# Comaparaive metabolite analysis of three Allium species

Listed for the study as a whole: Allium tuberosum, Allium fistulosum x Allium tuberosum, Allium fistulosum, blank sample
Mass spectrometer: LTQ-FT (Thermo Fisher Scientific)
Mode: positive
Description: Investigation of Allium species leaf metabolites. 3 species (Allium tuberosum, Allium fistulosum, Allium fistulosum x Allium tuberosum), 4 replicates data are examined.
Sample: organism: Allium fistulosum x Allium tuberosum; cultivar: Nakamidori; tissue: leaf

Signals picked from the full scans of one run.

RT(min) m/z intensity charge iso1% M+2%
35.03 224.012 1.3e5 - - -
35.06 332.275 1.3e5 - - -
35.08 235.181 2.8e5 - - -
35.11 241.075 3.6e5 - - -
35.16 241.074 3.3e5 - - -
35.25 235.181 3.3e5 1 19 -
35.31 315.093 4.4e5 - - -
35.31 241.074 3.6e5 - - -
35.37 282.101 1.6e5 1 11 17
35.41 241.074 3.6e5 1 5 14
35.44 972.504 2.3e5 1 16 -
35.44 1215.379 1.7e5 2 76 -
35.48 972.705 2.1e5 - - -
35.48 1201.900 1.9e5 2 82 -
35.48 224.012 1.4e5 - - -
35.48 1215.128 1.2e5 2 123 -
35.51 235.180 3.7e5 - - -
35.51 1201.649 1.8e5 2 112 -
35.51 972.905 1.8e5 - - -
35.51 972.304 1.4e5 1 45 -
35.61 241.074 3.4e5 - - -
35.67 318.300 2.2e6 1 1 2
35.67 319.304 4.6e5 1 10 -
35.70 235.181 3.3e5 - - -
35.70 241.075 2.9e5 1 7 16
35.75 241.075 2.6e5 1 8 18
35.78 241.074 3.1e5 - - -
35.81 235.181 3.3e5 - - -
35.84 241.074 1.7e5 - - -
36.17 599.410 1.4e5 1 41 13
36.23 235.180 4.5e5 1 15 -
36.26 677.374 1.2e6 1 36 9
36.26 694.402 2.4e5 1 32 -
36.26 659.364 2.4e5 1 29 -
36.26 704.335 1.6e5 2 70 -
36.26 386.664 1.4e5 2 35 -
36.29 1031.544 1.3e5 1 68 19
36.29 366.151 1.3e5 - - -
36.32 235.181 4.2e5 1 17 -
36.52 235.181 3.6e5 - - -
36.68 253.086 7.2e6 1 2 1
36.68 605.089 1.7e5 1 27 -
36.71 505.164 1.7e6 1 48 4
36.71 254.089 1.2e6 1 5 -
36.71 639.258 2.0e5 1 56 -
36.71 861.358 1.7e5 1 48 -
36.74 253.086 6.3e6 1 2 1
36.79 249.206 1.9e5 - - -
36.85 266.232 2.1e5 1 19 -
36.90 253.107 1.6e5 1 17 -
36.92 249.206 2.1e5 - - -
36.98 266.233 1.8e5 - - -
36.98 677.374 1.5e5 1 32 -
37.03 237.044 4.3e5 1 12 13
37.03 235.180 4.3e5 - - -
37.06 518.324 2.6e5 1 26 -
37.06 1113.481 1.3e5 1 59 -
37.08 237.044 3.3e5 1 16 16
37.08 505.207 3.0e5 1 34 -
37.08 522.234 1.6e5 1 26 -
37.13 235.180 4.1e5 - - -
37.22 235.180 4.3e5 - - -
37.66 235.180 4.2e5 1 2 -
37.85 315.094 4.9e5 1 2 -
37.85 629.297 2.2e5 1 38 -
38.13 235.181 3.9e5 - - -
38.26 315.093 6.0e5 - - -
38.26 235.181 4.1e5 - - -
38.46 235.180 4.6e5 1 15 -
38.46 679.390 1.6e5 1 43 -
38.52 316.093 1.3e5 1 6 -
38.55 315.093 5.8e5 - - -
38.55 505.207 1.4e5 1 26 -
38.63 599.410 7.7e5 1 36 7
38.72 235.181 3.8e5 - - -
38.98 235.180 4.7e5 - - -
39.12 478.293 2.9e5 1 30 -
39.15 615.405 1.3e5 1 40 -
39.30 235.181 4.6e5 - - -
39.35 520.340 4.3e5 1 34 -
39.38 235.181 4.4e5 1 17 -
39.65 315.093 6.7e5 - - -
39.84 235.181 4.4e5 - - -
39.99 520.340 2.4e5 1 31 -
40.03 655.391 6.3e5 1 27 6
40.03 235.181 4.6e5 - - -
40.12 235.181 4.5e5 1 15 -
40.42 235.181 4.8e5 - - -
40.57 316.093 1.6e5 1 7 -
40.70 315.093 7.2e5 - - -
40.70 463.131 2.2e5 - - -
40.76 235.181 5.5e5 - - -
40.76 415.212 3.2e5 1 37 -
40.79 1023.488 2.4e5 1 60 20
40.88 497.311 2.7e5 1 17 -
40.91 515.322 4.0e5 1 21 -
41.07 235.181 4.7e5 - - -
41.07 316.093 1.7e5 - - -
41.13 235.181 5.0e5 - - -
41.20 315.094 7.7e5 - - -
